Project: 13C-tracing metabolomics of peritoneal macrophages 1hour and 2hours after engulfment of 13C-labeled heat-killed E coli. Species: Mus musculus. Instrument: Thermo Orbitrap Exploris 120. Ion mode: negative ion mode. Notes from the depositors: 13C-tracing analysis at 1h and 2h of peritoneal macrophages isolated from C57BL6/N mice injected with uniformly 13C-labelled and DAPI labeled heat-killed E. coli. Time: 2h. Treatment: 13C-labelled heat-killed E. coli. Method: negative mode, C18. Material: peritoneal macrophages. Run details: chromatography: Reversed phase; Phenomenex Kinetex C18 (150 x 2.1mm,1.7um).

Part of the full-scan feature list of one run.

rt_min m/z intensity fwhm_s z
0.63 649.010 3.9e5 1 -
0.63 620.978 3.9e5 1 -
0.63 716.997 3.1e5 1 -
0.63 495.006 2.9e5 2 -
0.63 702.981 2.8e5 1 -
0.63 672.992 2.8e5 2 -
0.63 560.978 2.7e5 2 -
0.63 182.043 2.7e5 1 -
0.63 509.022 2.3e5 2 -
0.63 731.012 2.1e5 1 -
0.63 524.959 2.0e5 1 -
0.63 278.062 1.9e5 1 -
0.63 119.073 1.7e5 1 -
0.63 784.984 1.6e5 1 -
0.63 377.092 1.5e5 2 -
0.63 446.943 1.5e5 1 -
0.63 606.962 1.5e5 2 -
0.63 185.043 1.4e5 5 -
0.63 360.065 1.4e5 1 -
0.63 330.964 1.4e5 2 -
0.63 378.956 1.3e5 1 -
0.63 459.095 1.3e5 2 -
0.63 486.962 1.3e5 1 -
0.63 295.089 1.3e5 5 -
0.63 460.959 1.2e5 1 -
0.63 238.994 1.2e5 2 -
0.63 610.949 1.2e5 2 -
0.63 528.946 1.1e5 1 -
0.63 696.953 9.8e4 2 -
0.63 740.958 9.2e4 1 -
0.63 658.976 9.2e4 2 -
0.63 288.014 8.6e4 2 -
0.63 298.932 8.2e4 3 -
0.63 508.965 7.5e4 5 -
0.64 306.981 5.6e5 2 -
0.64 456.972 4.6e5 2 -
0.64 374.969 4.3e5 2 -
0.64 142.975 4.0e5 6 -
0.64 131.083 2.1e5 7 -
0.64 292.966 1.7e5 2 -
0.64 412.967 1.6e5 2 -
0.64 576.952 1.4e5 2 -
0.64 360.953 1.3e5 1 -
0.64 418.974 1.3e5 1 -
0.64 442.956 1.2e5 2 -
0.64 445.079 1.1e5 1 -
0.64 514.930 1.1e5 2 -
0.64 161.022 1.1e5 46 -
0.64 726.942 1.0e5 1 -
0.64 528.967 9.5e4 2 -
0.64 224.978 9.3e4 1 -
0.64 566.944 8.2e4 1 -
0.64 582.980 8.0e4 1 -
0.64 277.995 2.0e5 2 -
0.64 266.088 1.3e5 2 -
0.64 576.973 1.2e5 2 -
0.64 494.949 9.8e4 6 -
0.64 274.152 6.8e4 2 -
0.65 184.059 2.3e5 1 -
0.65 203.104 2.1e5 2 -
0.65 220.083 1.6e5 2 -
0.65 158.989 8.8e4 5 -
0.65 256.059 8.0e4 2 -
0.65 524.996 6.9e4 5 -
0.65 259.130 3.3e5 1 -
0.65 173.104 3.1e5 6 -
0.65 334.050 1.2e5 2 -
0.65 128.959 1.0e5 5 -
0.65 121.088 6.5e5 1 -
0.65 203.092 5.1e5 1 -
0.65 244.130 4.6e5 1 -
0.65 173.009 4.5e5 1 -
0.65 99.009 4.3e5 1 -
0.65 267.099 3.8e5 1 -
0.65 242.078 3.5e5 1 -
0.65 129.019 3.5e5 1 -
0.65 255.096 2.8e5 1 -
0.65 189.076 2.8e5 1 -
0.65 285.107 2.2e5 2 -
0.65 280.078 2.2e5 2 -
0.65 271.080 2.2e5 1 -
0.65 85.029 2.1e5 1 -
0.65 299.123 2.1e5 1 -
0.65 253.131 2.0e5 1 -
0.65 362.081 1.9e5 3 -
0.65 111.009 1.9e5 1 -
0.65 142.999 1.7e5 1 -
0.65 348.065 1.7e5 1 -
0.65 205.035 1.3e5 2 -
0.65 266.062 1.3e5 2 -
0.65 281.113 1.3e5 1 -
0.65 218.103 1.2e5 3 -
0.65 191.020 1.2e5 2 -
0.65 430.068 1.1e5 2 -
0.65 233.030 1.0e5 1 -
0.65 416.053 9.3e4 4 -
0.65 252.047 6.4e4 1 -
0.66 262.070 3.8e5 1 -
0.66 248.054 3.6e5 1 -
0.66 189.097 3.3e5 1 -
